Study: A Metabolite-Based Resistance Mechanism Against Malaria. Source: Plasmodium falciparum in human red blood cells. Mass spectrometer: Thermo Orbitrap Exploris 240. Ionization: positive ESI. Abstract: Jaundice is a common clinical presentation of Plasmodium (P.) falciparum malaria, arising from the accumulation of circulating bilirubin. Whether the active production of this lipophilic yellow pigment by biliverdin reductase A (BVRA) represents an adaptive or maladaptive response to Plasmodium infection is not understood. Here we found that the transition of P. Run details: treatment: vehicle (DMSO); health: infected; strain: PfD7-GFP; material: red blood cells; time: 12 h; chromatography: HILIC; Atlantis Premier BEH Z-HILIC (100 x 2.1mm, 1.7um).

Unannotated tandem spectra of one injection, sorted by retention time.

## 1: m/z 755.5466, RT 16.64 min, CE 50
94.1517; 100 | 132.8371; 83 | 182.6199; 91 | 188.4346; 78 | 502.3632; 89

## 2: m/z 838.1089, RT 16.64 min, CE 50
110.0714; 100 | 129.1020; 29 | 228.4342; 25 | 550.7704; 23

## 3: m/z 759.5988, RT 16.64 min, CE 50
654.3679; 100 | 663.6809; 83 | 752.3271; 89

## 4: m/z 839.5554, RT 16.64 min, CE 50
110.0711; 100 | 120.0810; 32 | 121.0843; 15 | 129.1023; 52

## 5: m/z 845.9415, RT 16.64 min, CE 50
550.4121; 86 | 567.8787; 100 | 624.6145; 93

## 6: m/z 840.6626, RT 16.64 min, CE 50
445.2052; 24 | 449.2552; 20 | 467.1905; 32 | 505.2968; 17 | 524.2424; 26 | 538.2244; 21 | 553.3125; 46 | 593.3317; 19 | 609.3344; 19 | 637.3184; 25 | 654.3561; 100 | 655.3633; 23 | 708.3646; 20 | 734.4020; 27 | 767.4486; 84 | 768.4479; 26 | 772.4272; 33 | 813.4283; 25 | 820.4870; 25

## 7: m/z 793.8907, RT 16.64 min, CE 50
84.0808; 81 | 86.0962; 73 | 110.0707; 100 | 110.0940; 64 | 295.1900; 68 | 308.8760; 63 | 445.2816; 74

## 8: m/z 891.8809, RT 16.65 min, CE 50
417.2145; 30 | 467.1865; 50 | 477.2582; 42 | 538.2243; 36 | 553.3112; 59 | 585.3118; 31 | 654.3563; 100 | 767.4460; 81 | 768.4396; 45 | 772.9390; 30 | 795.9419; 32 | 818.4349; 32 | 864.4711; 43

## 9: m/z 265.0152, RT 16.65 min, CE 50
82.9831; 9 | 98.9780; 11 | 116.9884; 12 | 126.9722; 7 | 134.9991; 8 | 144.9832; 13 | 162.9933; 14 | 172.9778; 16 | 182.9648; 7 | 190.9891; 23 | 200.9732; 62 | 218.9835; 100 | 223.9899; 14 | 242.0001; 28

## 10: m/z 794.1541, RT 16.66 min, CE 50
84.0805; 70 | 92.2489; 86 | 103.6819; 68 | 110.0712; 100 | 144.2829; 84 | 169.7224; 81 | 258.3804; 73

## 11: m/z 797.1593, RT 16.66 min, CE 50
466.2724; 18 | 467.1904; 45 | 476.2676; 19 | 484.2796; 23 | 497.2141; 21 | 527.8024; 21 | 538.2290; 46 | 553.3112; 56 | 554.2943; 19 | 593.3306; 25 | 601.3179; 18 | 612.3745; 17 | 637.3306; 28 | 654.3586; 99 | 655.3635; 31 | 656.3651; 33 | 660.3627; 21 | 693.3698; 25 | 706.4119; 21 | 714.3716; 26 | 737.4039; 21 | 742.4205; 17 | 749.4484; 29 | 750.4166; 22 | 763.4238; 19 | 767.4407; 100 | 768.4427; 35 | 772.4186; 35 | 773.4313; 19 | 773.9327; 21 | 795.4337; 21

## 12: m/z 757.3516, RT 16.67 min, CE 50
400.1615; 36 | 435.8951; 32 | 467.1886; 44 | 527.8029; 45 | 637.3394; 37 | 654.3585; 100 | 655.3632; 54 | 712.0972; 38 | 754.1541; 47

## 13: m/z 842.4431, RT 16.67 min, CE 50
445.2073; 22 | 467.1874; 22 | 497.2108; 25 | 549.7658; 22 | 553.3110; 69 | 554.2899; 33 | 621.3416; 27 | 636.8474; 29 | 637.3388; 46 | 654.3600; 97 | 655.3685; 22 | 749.4385; 27 | 767.4449; 100

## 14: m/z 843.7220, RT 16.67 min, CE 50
528.3002; 38 | 654.3555; 100 | 718.3826; 39 | 767.4389; 92

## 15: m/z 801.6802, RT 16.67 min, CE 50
426.2299; 68 | 627.7106; 81 | 798.5223; 100

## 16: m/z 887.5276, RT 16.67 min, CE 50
530.6557; 100

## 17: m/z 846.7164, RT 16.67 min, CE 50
497.2142; 77 | 767.4541; 100 | 829.4647; 89

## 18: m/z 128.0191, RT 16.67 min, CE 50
53.8062; 37 | 77.4842; 41 | 82.0651; 100 | 98.4425; 40 | 102.6392; 35 | 112.3737; 38 | 119.2441; 45

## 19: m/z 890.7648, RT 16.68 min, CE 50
400.1615; 20 | 412.2181; 19 | 425.2128; 21 | 441.1962; 24 | 445.2096; 23 | 467.1871; 21 | 497.2157; 19 | 513.2626; 18 | 524.2466; 28 | 538.2266; 22 | 553.3109; 63 | 554.2972; 29 | 637.3300; 25 | 654.3588; 86 | 655.3578; 31 | 656.3682; 29 | 726.3796; 19 | 749.4396; 23 | 767.4382; 100 | 768.4371; 53 | 772.4207; 28 | 772.9271; 22 | 807.4321; 18 | 813.4117; 19 | 820.4882; 40 | 866.5153; 36

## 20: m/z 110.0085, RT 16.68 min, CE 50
50.9771; 65 | 82.0139; 100 | 86.9927; 85 | 100.0241; 69

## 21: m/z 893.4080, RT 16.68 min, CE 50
452.2093; 65 | 459.5601; 45 | 477.2522; 47 | 654.3601; 100 | 655.3558; 58 | 767.4376; 99 | 768.4372; 50 | 769.4358; 49 | 772.4255; 88 | 795.4214; 52 | 820.4833; 63 | 839.7014; 49

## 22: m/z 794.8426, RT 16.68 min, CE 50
84.0809; 82 | 110.0718; 100 | 169.1144; 49 | 240.8067; 54 | 407.8539; 61 | 488.7423; 63 | 498.7701; 60 | 727.3735; 70

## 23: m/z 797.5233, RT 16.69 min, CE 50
445.2094; 23 | 466.2767; 26 | 467.1879; 48 | 476.2749; 26 | 480.2549; 26 | 497.2153; 33 | 524.2479; 37 | 537.2850; 23 | 538.2251; 31 | 553.3123; 36 | 554.2943; 27 | 570.8043; 22 | 636.8458; 37 | 637.3293; 44 | 654.3601; 100 | 655.3699; 32 | 656.3715; 39 | 664.3523; 30 | 693.3837; 42 | 728.4153; 27 | 749.4488; 42 | 750.4451; 35 | 758.9343; 27 | 767.4415; 59 | 768.4541; 47 | 789.6280; 32

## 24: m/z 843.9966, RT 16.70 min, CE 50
654.3583; 77 | 655.3688; 42 | 720.3906; 62 | 767.4470; 100

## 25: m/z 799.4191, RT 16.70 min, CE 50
553.3082; 54 | 654.3629; 100 | 716.4481; 41 | 767.4427; 64 | 768.4419; 44

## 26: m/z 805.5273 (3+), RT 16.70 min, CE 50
169.0966; 78 | 181.1109; 63 | 192.3631; 63 | 209.1027; 100 | 336.1620; 73 | 654.3568; 85 | 1061.9218; 75

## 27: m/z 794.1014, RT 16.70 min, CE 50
84.0807; 63 | 110.0717; 100 | 344.0105; 40 | 350.9012; 38

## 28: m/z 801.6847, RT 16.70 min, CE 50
590.8254; 69 | 767.4467; 91 | 801.6830; 100

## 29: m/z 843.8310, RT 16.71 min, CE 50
420.2768; 34 | 445.2192; 30 | 467.1844; 42 | 654.3550; 79 | 749.4446; 36 | 767.4407; 100 | 772.4191; 35 | 831.4619; 45

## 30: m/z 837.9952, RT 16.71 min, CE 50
110.0714; 100 | 120.0808; 46 | 124.0975; 30 | 160.8518; 28 | 414.9640; 26 | 697.3316; 35

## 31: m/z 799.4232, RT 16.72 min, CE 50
458.7794; 56 | 553.3154; 84 | 654.3585; 100 | 719.8666; 63 | 767.4404; 71

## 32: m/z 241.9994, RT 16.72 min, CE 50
56.7463; 54 | 59.9915; 54 | 125.5843; 50 | 218.9834; 100

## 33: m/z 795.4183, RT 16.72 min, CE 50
84.0808; 100 | 86.0956; 39 | 110.0713; 86 | 489.5436; 44 | 533.1877; 42

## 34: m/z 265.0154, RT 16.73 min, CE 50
82.9830; 4 | 87.9504; 2 | 98.9774; 17 | 106.8565; 3 | 108.9627; 4 | 116.9882; 13 | 119.0266; 2 | 126.9726; 14 | 134.9993; 5 | 144.9832; 18 | 154.9682; 11 | 162.9931; 12 | 168.0009; 3 | 172.9783; 26 | 182.9630; 4 | 190.9886; 33 | 195.9940; 5 | 200.9728; 56 | 214.0042; 8 | 218.9623; 2 | 218.9836; 100 | 219.0111; 4 | 223.9887; 19 | 241.9989; 27

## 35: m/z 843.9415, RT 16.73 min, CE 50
431.7727; 32 | 467.1865; 41 | 538.2277; 59 | 654.3572; 100 | 655.3635; 51 | 767.4418; 84

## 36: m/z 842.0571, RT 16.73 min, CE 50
401.8365; 22 | 407.2041; 22 | 467.1872; 30 | 524.2465; 26 | 536.2746; 25 | 538.2208; 26 | 553.3123; 40 | 554.2883; 22 | 578.3115; 24 | 621.3503; 32 | 628.3278; 25 | 637.3408; 20 | 654.3605; 91 | 655.3723; 33 | 656.3571; 21 | 685.3835; 23 | 749.4414; 34 | 767.4454; 100 | 768.4467; 27 | 772.9233; 42 | 806.4196; 29 | 820.4745; 30

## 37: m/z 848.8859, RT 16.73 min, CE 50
775.4026; 100

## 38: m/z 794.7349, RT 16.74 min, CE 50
110.0714; 100 | 195.0072; 38 | 518.9537; 33 | 546.4822; 39

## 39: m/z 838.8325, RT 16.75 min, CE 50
587.8333; 100 | 738.0995; 94

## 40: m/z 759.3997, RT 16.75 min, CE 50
758.6687; 96 | 818.1763; 95 | 934.0336; 93 | 1054.5812; 100 | 1206.5634; 87 | 1600.0723; 89
